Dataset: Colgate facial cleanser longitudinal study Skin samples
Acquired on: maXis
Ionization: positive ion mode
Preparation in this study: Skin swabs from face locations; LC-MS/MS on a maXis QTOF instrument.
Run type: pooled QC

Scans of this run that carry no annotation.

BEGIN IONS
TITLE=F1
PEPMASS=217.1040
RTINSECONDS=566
126.056 24
163.153 36
217.104 100
END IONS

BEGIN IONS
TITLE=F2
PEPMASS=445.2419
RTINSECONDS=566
99.046 29
145.120 19
167.054 20
202.049 20
324.989 18
353.228 16
359.032 21
443.228 29
443.340 29
445.248 100
END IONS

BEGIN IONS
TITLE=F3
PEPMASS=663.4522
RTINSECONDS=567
264.268 33
309.278 34
327.075 43
439.199 56
495.266 87
496.272 69
551.330 61
648.668 61
649.663 35
663.445 100
END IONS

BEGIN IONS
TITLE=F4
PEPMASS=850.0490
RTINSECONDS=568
117.090 6
203.136 7
309.274 6
319.939 7
655.971 9
675.983 7
677.014 5
808.002 100
809.002 32
850.050 73
END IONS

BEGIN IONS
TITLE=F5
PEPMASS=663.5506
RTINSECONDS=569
312.332 12
337.104 10
383.142 18
439.199 19
495.266 16
551.325 15
630.663 11
648.623 17
648.673 21
663.552 100
END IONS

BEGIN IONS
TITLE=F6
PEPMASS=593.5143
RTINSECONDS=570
119.082 7
125.092 8
238.260 7
281.265 8
299.066 8
310.307 17
311.300 7
327.345 10
413.326 7
593.507 100
END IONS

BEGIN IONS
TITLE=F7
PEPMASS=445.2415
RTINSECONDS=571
97.103 30
195.096 25
270.131 20
293.212 25
307.184 23
359.027 30
376.201 25
399.234 35
443.337 33
445.237 100
END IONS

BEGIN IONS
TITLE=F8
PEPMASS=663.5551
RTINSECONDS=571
281.298 10
282.248 10
327.080 12
354.368 9
495.262 15
496.266 17
551.334 25
607.384 14
648.664 16
663.553 100
END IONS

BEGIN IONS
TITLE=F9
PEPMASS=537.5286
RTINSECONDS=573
123.114 7
153.132 8
234.223 7
281.242 12
281.304 12
282.279 100
299.304 10
365.171 8
535.574 7
537.536 15
END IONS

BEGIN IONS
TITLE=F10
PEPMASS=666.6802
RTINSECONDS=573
266.287 25
312.328 25
326.336 30
607.379 25
648.658 67
663.458 29
663.555 74
664.454 29
664.558 74
666.677 100
END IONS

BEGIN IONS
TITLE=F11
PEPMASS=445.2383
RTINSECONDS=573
89.053 18
123.038 15
132.094 15
197.115 19
204.997 12
223.093 12
342.016 13
443.258 15
443.342 31
445.238 100
END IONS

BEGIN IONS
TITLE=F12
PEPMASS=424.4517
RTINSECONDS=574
111.083 11
123.083 16
137.133 15
179.142 12
223.166 10
273.147 11
298.252 10
308.925 11
385.372 13
424.452 100
END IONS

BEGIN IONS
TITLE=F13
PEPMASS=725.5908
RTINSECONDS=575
284.262 23
359.019 10
442.201 9
495.271 19
663.460 16
664.464 9
686.511 9
723.579 12
723.629 10
725.590 100
END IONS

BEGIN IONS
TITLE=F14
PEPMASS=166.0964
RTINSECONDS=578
124.076 19
166.096 100
END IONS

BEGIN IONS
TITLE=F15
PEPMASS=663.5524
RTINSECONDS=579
117.092 5
169.122 5
224.132 5
236.233 6
275.992 5
292.304 7
495.271 8
551.326 5
648.669 6
663.555 100
END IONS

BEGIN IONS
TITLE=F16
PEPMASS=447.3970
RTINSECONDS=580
97.066 23
114.136 26
123.082 19
183.206 30
225.185 20
241.207 28
357.185 20
376.342 27
429.099 26
445.240 100
END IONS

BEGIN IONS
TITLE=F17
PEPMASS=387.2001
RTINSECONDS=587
167.111 15
173.129 20
189.114 20
191.141 14
225.034 15
283.159 21
327.139 15
341.190 18
385.400 19
387.195 100
END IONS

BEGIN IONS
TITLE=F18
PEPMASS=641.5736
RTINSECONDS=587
181.082 9
195.065 11
236.237 14
237.235 11
272.259 16
281.247 100
282.258 16
295.264 27
344.339 9
639.406 14
END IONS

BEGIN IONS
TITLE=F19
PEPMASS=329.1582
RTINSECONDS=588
97.067 21
115.079 31
137.059 21
169.086 26
203.157 22
227.200 18
291.193 19
311.234 23
327.129 25
329.158 100
END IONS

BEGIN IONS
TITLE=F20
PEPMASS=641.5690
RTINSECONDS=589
236.240 10
281.245 100
282.252 19
295.261 35
309.272 11
329.163 16
391.300 12
622.613 19
638.598 13
639.612 10
END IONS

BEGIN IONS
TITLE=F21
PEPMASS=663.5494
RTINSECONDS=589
115.113 4
250.252 4
264.270 8
278.278 5
495.265 7
646.651 10
647.617 4
648.661 13
649.654 4
663.556 100
END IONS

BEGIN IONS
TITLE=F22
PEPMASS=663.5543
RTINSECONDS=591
250.251 8
262.246 8
264.262 11
283.263 15
284.267 9
298.312 9
383.139 8
647.654 9
648.672 12
663.554 100
END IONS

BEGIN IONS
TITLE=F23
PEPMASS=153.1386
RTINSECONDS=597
135.065 5
153.139 100
END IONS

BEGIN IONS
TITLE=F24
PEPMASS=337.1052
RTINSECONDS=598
99.987 9
192.963 9
233.868 8
272.870 11
288.875 9
290.879 15
311.188 8
329.184 8
333.167 8
337.104 100
END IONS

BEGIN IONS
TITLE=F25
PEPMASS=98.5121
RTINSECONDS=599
87.004 100
90.008 28
96.011 20
96.030 7
97.007 61
END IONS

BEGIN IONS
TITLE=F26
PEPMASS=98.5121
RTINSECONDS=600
77.998 24
87.003 100
90.948 38
95.010 10
96.010 27
96.914 3
END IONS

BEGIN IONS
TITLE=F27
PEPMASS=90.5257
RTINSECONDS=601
77.999 63
78.500 26
81.939 32
87.005 100
END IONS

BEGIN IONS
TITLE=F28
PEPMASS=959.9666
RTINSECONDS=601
168.953 6
266.912 13
441.184 5
480.475 6
653.725 6
726.338 6
793.908 5
957.990 6
958.022 6
959.957 100
END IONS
